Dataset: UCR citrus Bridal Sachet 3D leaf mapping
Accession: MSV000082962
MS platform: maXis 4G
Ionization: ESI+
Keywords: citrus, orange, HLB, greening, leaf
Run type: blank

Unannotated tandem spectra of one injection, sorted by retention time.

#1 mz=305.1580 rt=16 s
very strong, > 60 % at m/z 305.1573.
medium, 5–25 % at m/z 90.9687	143.0917	161.1272	178.9484	211.0962	221.8938	240.8663	276.0406.

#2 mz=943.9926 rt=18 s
very strong, > 60 % at m/z 943.9966.
medium, 5–25 % at m/z 329.2498	344.1988	344.8536	515.8091	618.7872	729.9115	761.8116	785.6459	787.6063	799.8008	854.6622	887.6913	904.6476.
weak, ≤ 5 % at m/z 626.0658	639.2495	697.7574	748.7885	775.6914	780.2496	825.1807	876.6049.

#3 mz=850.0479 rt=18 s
very strong, > 60 % at m/z 808.0010.
medium, 5–25 % at m/z 155.9752	245.9383	246.9162	248.9190	253.9811	319.9355	342.9266	377.9792	398.0843	451.9500	467.9862	543.9728	563.9683	612.8071	626.7834	675.9813	704.7541	719.2307	807.7762	808.9996	810.0420.

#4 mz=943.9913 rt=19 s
very strong, > 60 % at m/z 943.9955.
medium, 5–25 % at m/z 120.9859	173.0760	349.9177	488.7997	502.7457	625.8795	628.8981	651.7338	654.7241	684.6907	689.0508	714.9678	722.2589	814.6167	821.1271	822.0176	853.6999	854.6196.
weak, ≤ 5 % at m/z 428.8683	781.6826	940.9774.

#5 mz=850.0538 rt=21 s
very strong, > 60 % at m/z 808.0031.
medium, 5–25 % at m/z 155.9790	185.9426	218.9727	225.9358	246.9179	254.9683	317.9406	365.1725	404.9333	411.8086	411.9525	412.9442	428.9091	543.9642	563.9713	678.2956	698.6217	718.3514	736.7102	803.8271	808.9992.

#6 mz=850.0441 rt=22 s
very strong, > 60 % at m/z 808.0023.
medium, 5–25 % at m/z 146.0144	183.9516	243.9511	245.9346	259.9352	319.9369	340.8916	364.9008	378.9388	411.9188	484.7109	655.9353	669.6674	675.9764	676.0223	679.0623	680.7437	726.1895	732.6463	784.7384	809.0634.

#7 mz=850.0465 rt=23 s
very strong, > 60 % at m/z 807.9980.
strong, 25–60 % at m/z 809.0026.
medium, 5–25 % at m/z 108.0198	127.0688	149.9379	162.9726	233.9944	322.8316	339.9225	359.9375	424.7385	429.9518	431.9490	546.8026	563.9653	572.2449	675.9807	708.6866	720.7745	733.5735	808.0989	850.0494.

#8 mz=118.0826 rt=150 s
very strong, > 60 % at m/z 118.0829.
medium, 5–25 % at m/z 83.0072	98.0162.

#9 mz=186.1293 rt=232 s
very strong, > 60 % at m/z 163.1118.
medium, 5–25 % at m/z 76.9996	93.0332	97.0385	103.0567	115.0295	123.1020	123.9436	127.0728	127.0913	128.9182	145.0977	145.9313	162.0036	171.0093	181.1421	181.9446	182.1257.

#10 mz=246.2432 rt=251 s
very strong, > 60 % at m/z 246.2451.
medium, 5–25 % at m/z 169.0138	173.0108	187.0307	228.2328	229.2348.
weak, ≤ 5 % at m/z 118.9400	203.1442.

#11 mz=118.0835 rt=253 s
very strong, > 60 % at m/z 118.0842.
medium, 5–25 % at m/z 107.0214	116.4769.

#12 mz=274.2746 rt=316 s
very strong, > 60 % at m/z 274.2766.
medium, 5–25 % at m/z 99.9846	105.0322	124.0802	199.0038	211.9935	234.0493	242.9108.
weak, ≤ 5 % at m/z 80.9415	138.9874	252.9885	256.2544.
